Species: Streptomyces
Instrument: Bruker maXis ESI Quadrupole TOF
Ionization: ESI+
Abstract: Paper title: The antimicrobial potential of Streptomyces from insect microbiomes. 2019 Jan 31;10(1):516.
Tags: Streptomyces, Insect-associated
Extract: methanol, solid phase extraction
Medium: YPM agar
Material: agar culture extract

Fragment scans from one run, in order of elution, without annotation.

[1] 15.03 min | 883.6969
178.9996 22
193.0540 24
200.9529 13
226.9535 14
444.2709 14
458.2859 21
478.8820 15
519.3851 16
771.6754 16
772.6745 24
783.6859 16
881.7043 375
881.8185 14
883.7014 999

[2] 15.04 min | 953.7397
179.0029 19
193.0551 17
226.9538 12
278.1478 21
297.2967 34
298.3004 15
311.3113 27
431.2801 12
445.3314 21
529.4262 15
530.4282 16
531.4348 12
547.4363 14
953.7439 999

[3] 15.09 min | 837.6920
783.6873 223
784.6907 197
785.6926 128
786.6912 54
787.6865 26
837.6961 999

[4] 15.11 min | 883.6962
200.9541 16
226.9523 24
435.2918 14
519.3879 18
529.4252 17
546.8620 14
772.6716 16
773.6723 12
783.6866 21
881.7043 436
881.8264 15
883.7014 999

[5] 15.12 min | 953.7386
179.0019 22
193.0543 28
226.9543 16
297.2954 40
298.2999 26
311.3119 26
312.3174 15
315.3071 18
329.3221 15
381.3917 14
530.4282 18
546.8655 13
697.6204 15
953.7443 999

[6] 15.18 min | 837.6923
200.9531 18
226.9513 28
783.6872 177
784.6904 204
785.6901 142
786.6921 46
787.7023 26
837.6964 999

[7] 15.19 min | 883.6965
158.9646 13
200.9534 17
226.9524 39
342.9053 13
444.2773 14
445.2700 12
519.3865 23
521.3984 16
772.6755 28
783.6891 16
881.7045 510
883.7012 999

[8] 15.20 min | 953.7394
200.9523 15
253.0217 12
263.0927 19
277.1465 15
297.2959 40
298.2996 24
311.3116 20
315.3047 17
445.3330 21
529.4305 16
530.4318 15
531.4305 15
602.4905 16
953.7438 999

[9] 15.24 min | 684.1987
147.0680 140
207.0329 270
221.0849 306
266.9990 195
281.0511 154
341.0174 999
342.0176 228
343.0139 175
355.0692 304
356.0716 88
359.0277 140
400.9836 126
429.0879 264
430.0882 76

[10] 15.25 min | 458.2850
162.0525 71
174.9553 75
188.0328 135
190.9419 136
216.9413 63
293.2443 382
294.2500 112
316.9100 59
396.2524 56
440.2768 261
441.2790 57
454.2190 72
455.1913 93
458.2869 999

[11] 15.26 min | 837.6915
158.9660 19
783.6877 155
784.6919 190
785.6911 152
786.6948 48
837.6967 999

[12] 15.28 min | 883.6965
158.9660 16
200.9532 26
226.9501 34
267.1060 13
444.2693 24
458.2815 13
519.3839 22
520.3887 15
771.6758 18
772.6685 29
773.6689 14
783.6872 17
881.7032 506
883.7000 999

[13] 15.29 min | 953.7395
193.0163 12
193.0535 16
200.9526 25
226.9545 13
263.0952 11
297.2964 34
298.2990 17
311.3128 22
315.3067 17
529.4255 18
530.4304 17
531.4316 12
697.6118 11
953.7430 999

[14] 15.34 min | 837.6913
179.0021 26
200.9530 20
226.9535 24
783.6905 206
784.6901 176
785.6927 124
786.6901 68
837.6962 999

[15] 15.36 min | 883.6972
200.9545 18
226.9510 11
277.1457 11
444.2710 11
458.2871 20
459.2890 13
520.3875 12
530.4277 11
771.6779 11
783.6890 13
881.7047 405
883.7011 999

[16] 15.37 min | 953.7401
158.9670 14
179.0021 15
193.0531 12
200.9537 19
263.0943 14
277.1465 25
297.2961 38
298.3016 19
311.3116 33
315.3087 15
445.3329 15
529.4263 19
698.6163 16
953.7435 999

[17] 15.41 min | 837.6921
179.0016 26
200.9543 25
783.6900 144
784.6907 264
785.6896 118
786.6900 66
837.6961 999

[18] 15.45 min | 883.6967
183.0120 16
226.9527 17
267.1075 15
435.2932 18
478.8852 12
520.3871 12
530.4261 13
531.4288 13
770.6765 13
771.6754 13
783.6860 27
880.7237 14
881.7046 396
883.7016 999

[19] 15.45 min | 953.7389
179.0027 17
193.0173 14
226.9514 18
263.0948 12
297.2965 45
298.2990 16
311.3132 20
315.3049 20
445.3326 13
529.4285 29
530.4300 39
697.6142 21
949.8228 16
953.7441 999

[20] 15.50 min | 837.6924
179.0005 22
200.9534 34
226.9510 42
783.6881 212
784.6909 216
785.6889 168
786.6927 62
787.6906 36
837.6964 999
